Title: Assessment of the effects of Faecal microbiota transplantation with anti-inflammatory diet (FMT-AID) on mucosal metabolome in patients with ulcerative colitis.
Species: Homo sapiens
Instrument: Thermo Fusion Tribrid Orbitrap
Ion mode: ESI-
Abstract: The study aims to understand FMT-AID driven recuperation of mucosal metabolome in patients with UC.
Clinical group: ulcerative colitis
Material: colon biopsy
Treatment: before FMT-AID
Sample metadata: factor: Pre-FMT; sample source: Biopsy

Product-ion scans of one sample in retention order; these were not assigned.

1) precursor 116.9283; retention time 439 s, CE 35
Dominant, above 50% of base peak: [116.928; 99.925]
Minor, 4-15%: [100.925]

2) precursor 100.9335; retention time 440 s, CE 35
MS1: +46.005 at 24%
Dominant, above 50% of base peak: [88.225; 62.355; 62.243; 58.157; 57.228]

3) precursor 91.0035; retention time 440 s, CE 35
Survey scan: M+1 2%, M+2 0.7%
Dominant, above 50% of base peak: [88.160; 61.492; 54.039; 52.886; 52.702]

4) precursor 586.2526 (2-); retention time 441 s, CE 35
Dominant, above 50% of base peak: [586.248; 577.243]
Major, 15-50%: [129.066]
Minor, 4-15%: [685.244; 577.744; 337.186; 224.139; 181.097; 173.466; 87.056]

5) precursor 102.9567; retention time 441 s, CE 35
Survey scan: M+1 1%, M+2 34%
Dominant, above 50% of base peak: [101.082; 94.124; 86.763; 76.059; 75.524; 73.522; 52.689]

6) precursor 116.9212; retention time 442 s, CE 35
Dominant, above 50% of base peak: [99.925]
Minor, 4-15%: [100.925]
Trace, below 4%: [73.029]

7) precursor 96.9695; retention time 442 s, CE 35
Dominant, above 50% of base peak: [79.957; 78.958]
Trace, below 4%: [66.987]

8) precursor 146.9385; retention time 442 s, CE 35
Dominant, above 50% of base peak: [61.988]
Minor, 4-15%: [102.931; 100.925]
Trace, below 4%: [116.003; 102.948; 102.937; 89.024; 75.913; 57.959; 51.057]

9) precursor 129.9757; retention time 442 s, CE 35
Dominant, above 50% of base peak: [61.988]
Minor, 4-15%: [88.040; 73.052; 50.950]

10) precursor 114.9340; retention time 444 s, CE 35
Dominant, above 50% of base peak: [114.933; 97.931]
Minor, 4-15%: [110.985; 86.119]

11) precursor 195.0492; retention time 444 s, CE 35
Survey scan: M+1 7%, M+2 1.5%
Dominant, above 50% of base peak: [151.058; 108.040; 104.928]
Major, 15-50%: [195.048; 176.894; 132.934; 107.037]
Minor, 4-15%: [177.902; 150.055; 96.959]

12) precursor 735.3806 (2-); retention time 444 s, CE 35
Dominant, above 50% of base peak: [735.376; 726.370; 242.150; 173.470]
Major, 15-50%: [726.874; 534.290]
Minor, 4-15%: [1432.012; 1022.064; 717.853; 241.092]

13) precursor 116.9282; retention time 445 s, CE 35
Dominant, above 50% of base peak: [116.928; 99.925]
Minor, 4-15%: [100.925]

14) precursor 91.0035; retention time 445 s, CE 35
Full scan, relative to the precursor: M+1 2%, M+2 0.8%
Dominant, above 50% of base peak: [74.127; 73.367; 72.950; 69.568; 65.936; 65.795; 63.909; 51.336]

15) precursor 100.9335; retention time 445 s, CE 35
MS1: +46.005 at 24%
Dominant, above 50% of base peak: [96.498; 94.477; 75.242; 63.387; 58.193]

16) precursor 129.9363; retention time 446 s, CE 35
Dominant, above 50% of base peak: [61.988]
Major, 15-50%: [88.040]
Minor, 4-15%: [123.904; 97.930; 91.045; 58.004]

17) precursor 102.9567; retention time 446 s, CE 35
Dominant, above 50% of base peak: [102.956; 94.968; 79.951; 78.374; 77.337; 59.486]

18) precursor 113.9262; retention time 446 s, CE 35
Dominant, above 50% of base peak: [113.925; 97.931]
Major, 15-50%: [107.445; 75.748; 55.118; 54.586; 53.731; 53.019; 51.785; 51.364]

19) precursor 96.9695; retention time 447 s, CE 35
Dominant, above 50% of base peak: [79.957; 78.958]
Trace, below 4%: [67.077]

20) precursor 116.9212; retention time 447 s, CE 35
Dominant, above 50% of base peak: [99.925]
Minor, 4-15%: [100.925]
Trace, below 4%: [73.029]

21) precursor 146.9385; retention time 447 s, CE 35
Dominant, above 50% of base peak: [61.988]
Major, 15-50%: [102.931]
Minor, 4-15%: [102.948; 100.933]
Trace, below 4%: [102.937; 101.004; 100.925; 89.024]

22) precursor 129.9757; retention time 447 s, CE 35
Dominant, above 50% of base peak: [61.988]
Major, 15-50%: [88.040]
Minor, 4-15%: [105.206; 96.624; 81.136; 68.422; 63.106; 54.365; 52.086; 51.649]

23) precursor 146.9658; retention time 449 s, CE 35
Dominant, above 50% of base peak: [61.988]
Major, 15-50%: [102.931]
Minor, 4-15%: [146.965; 102.937; 100.933]
Trace, below 4%: [102.948; 100.925; 84.930; 79.935; 53.014]

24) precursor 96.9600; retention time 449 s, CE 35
Dominant, above 50% of base peak: [96.959]
Major, 15-50%: [79.957; 78.958]
Trace, below 4%: [66.052]

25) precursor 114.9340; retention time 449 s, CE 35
Dominant, above 50% of base peak: [114.933; 97.931]
Minor, 4-15%: [104.170; 100.364; 96.457; 95.954; 91.163; 61.363; 60.695; 56.799]

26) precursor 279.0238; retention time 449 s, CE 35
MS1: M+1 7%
Dominant, above 50% of base peak: [194.045; 150.055]
Major, 15-50%: [107.037]
Minor, 4-15%: [243.061; 236.025; 205.061; 203.045]
Trace, below 4%: [216.875; 104.928; 100.933]

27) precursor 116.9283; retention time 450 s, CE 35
Dominant, above 50% of base peak: [116.928; 99.925]
Minor, 4-15%: [100.925]
Trace, below 4%: [73.029]

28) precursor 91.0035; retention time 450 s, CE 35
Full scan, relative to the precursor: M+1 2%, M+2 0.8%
Dominant, above 50% of base peak: [88.653; 84.136]

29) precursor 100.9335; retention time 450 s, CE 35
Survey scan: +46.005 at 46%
Dominant, above 50% of base peak: [78.873; 66.948; 52.993; 51.067]

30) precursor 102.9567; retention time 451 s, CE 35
Dominant, above 50% of base peak: [98.024; 96.979; 85.927; 78.992; 72.979; 70.931; 68.897; 66.050; 65.025; 51.008]

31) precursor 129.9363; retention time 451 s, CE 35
Dominant, above 50% of base peak: [61.988]
Major, 15-50%: [88.040]
Minor, 4-15%: [127.477; 101.658; 67.336; 51.797; 51.773]

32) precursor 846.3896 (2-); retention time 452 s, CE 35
Dominant, above 50% of base peak: [846.384; 181.097; 115.051; 109.016]
Major, 15-50%: [837.380; 402.213; 339.165; 225.087; 145.061; 113.071]

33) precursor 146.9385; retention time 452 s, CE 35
Dominant, above 50% of base peak: [61.988]
Major, 15-50%: [102.931]
Minor, 4-15%: [102.948; 102.937; 89.024]
Trace, below 4%: [100.933; 100.925; 83.074; 72.052; 52.061]

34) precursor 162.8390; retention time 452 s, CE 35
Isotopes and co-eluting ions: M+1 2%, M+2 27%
Dominant, above 50% of base peak: [162.838]
Minor, 4-15%: [148.994; 143.929; 68.101]

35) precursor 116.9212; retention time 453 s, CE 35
Dominant, above 50% of base peak: [99.925]
Minor, 4-15%: [100.925]
Trace, below 4%: [73.029]

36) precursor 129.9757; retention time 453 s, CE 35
Dominant, above 50% of base peak: [61.988]
Minor, 4-15%: [88.040; 79.460; 78.087; 75.199; 74.353; 72.312; 64.416; 59.133]

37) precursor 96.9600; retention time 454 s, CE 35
Dominant, above 50% of base peak: [96.959; 78.958]
Major, 15-50%: [79.957]
Trace, below 4%: [88.961; 61.910]

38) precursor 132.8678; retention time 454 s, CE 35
Dominant, above 50% of base peak: [115.920; 100.933]
Major, 15-50%: [132.867; 102.931; 99.925]
Minor, 4-15%: [102.937]
Trace, below 4%: [115.003; 113.849; 96.969; 83.930]

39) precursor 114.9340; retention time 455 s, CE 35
Dominant, above 50% of base peak: [114.933; 97.931]
Minor, 4-15%: [111.734; 79.902; 73.143; 65.631; 57.740; 52.782; 51.323]

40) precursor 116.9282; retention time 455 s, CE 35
Dominant, above 50% of base peak: [116.928; 99.925]
Minor, 4-15%: [100.925]

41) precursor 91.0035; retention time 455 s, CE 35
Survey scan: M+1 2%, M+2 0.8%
Dominant, above 50% of base peak: [73.677; 72.573; 65.742; 60.173; 51.238]

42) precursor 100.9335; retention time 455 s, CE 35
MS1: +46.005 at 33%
Dominant, above 50% of base peak: [100.933; 96.857; 95.901; 73.330; 65.119; 61.356; 55.103]

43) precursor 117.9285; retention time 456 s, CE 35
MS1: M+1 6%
Dominant, above 50% of base peak: [117.928; 100.925]
Major, 15-50%: [99.925]
Minor, 4-15%: [101.923]

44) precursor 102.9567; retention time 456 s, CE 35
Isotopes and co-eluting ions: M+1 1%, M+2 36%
Dominant, above 50% of base peak: [96.664; 92.715; 78.739; 73.641; 73.553; 73.214; 64.432; 63.395; 62.650; 62.263]

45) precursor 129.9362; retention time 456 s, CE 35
Dominant, above 50% of base peak: [61.988]
Major, 15-50%: [88.040]
Minor, 4-15%: [128.396; 107.870; 96.549; 90.782; 55.801; 54.272; 50.552]

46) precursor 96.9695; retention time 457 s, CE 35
Dominant, above 50% of base peak: [79.957; 78.958]
Trace, below 4%: [64.568]

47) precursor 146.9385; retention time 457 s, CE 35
Dominant, above 50% of base peak: [61.988]
Major, 15-50%: [102.931]
Minor, 4-15%: [102.948; 101.923]
Trace, below 4%: [114.061; 102.937; 101.933; 100.933; 91.922; 89.024]

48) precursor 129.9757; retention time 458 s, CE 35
Dominant, above 50% of base peak: [61.988]
Major, 15-50%: [88.040]
Minor, 4-15%: [72.902; 53.037]

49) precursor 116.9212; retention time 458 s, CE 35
Dominant, above 50% of base peak: [99.925]
Minor, 4-15%: [100.925]
Trace, below 4%: [73.029]

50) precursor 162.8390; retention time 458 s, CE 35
Dominant, above 50% of base peak: [162.838]
Minor, 4-15%: [119.049; 118.926; 69.066; 51.992]

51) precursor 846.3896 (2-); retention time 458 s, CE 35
Dominant, above 50% of base peak: [846.383; 173.471; 173.462; 115.050; 109.016]
Major, 15-50%: [1692.095; 1566.505; 220.417; 181.097; 156.340]

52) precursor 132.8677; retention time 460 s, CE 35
Dominant, above 50% of base peak: [115.920; 100.933]
Major, 15-50%: [132.867; 102.931; 99.925]
Minor, 4-15%: [115.003; 102.937]
Trace, below 4%: [101.923; 96.969; 78.958]

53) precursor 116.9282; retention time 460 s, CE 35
Dominant, above 50% of base peak: [116.928; 99.925]
Minor, 4-15%: [100.925]

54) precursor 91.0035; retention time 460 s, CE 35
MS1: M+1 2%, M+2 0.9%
Dominant, above 50% of base peak: [61.689; 57.699; 56.996; 50.773]

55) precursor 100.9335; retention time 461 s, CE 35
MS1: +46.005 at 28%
Dominant, above 50% of base peak: [95.699; 82.838; 81.647]

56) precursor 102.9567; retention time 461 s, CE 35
Dominant, above 50% of base peak: [88.163; 70.319; 66.106; 55.541; 53.074; 50.989]

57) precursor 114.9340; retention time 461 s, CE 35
Dominant, above 50% of base peak: [114.933; 97.931]
Minor, 4-15%: [106.430; 85.180; 80.286; 56.481; 55.754]

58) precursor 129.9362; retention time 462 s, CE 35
Dominant, above 50% of base peak: [61.988]
Major, 15-50%: [88.040]
Minor, 4-15%: [123.932; 103.937]

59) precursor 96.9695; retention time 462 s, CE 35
Dominant, above 50% of base peak: [79.957; 78.958]
Trace, below 4%: [70.094]

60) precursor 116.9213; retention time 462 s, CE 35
Dominant, above 50% of base peak: [99.925]
Minor, 4-15%: [100.925]
Trace, below 4%: [73.029]
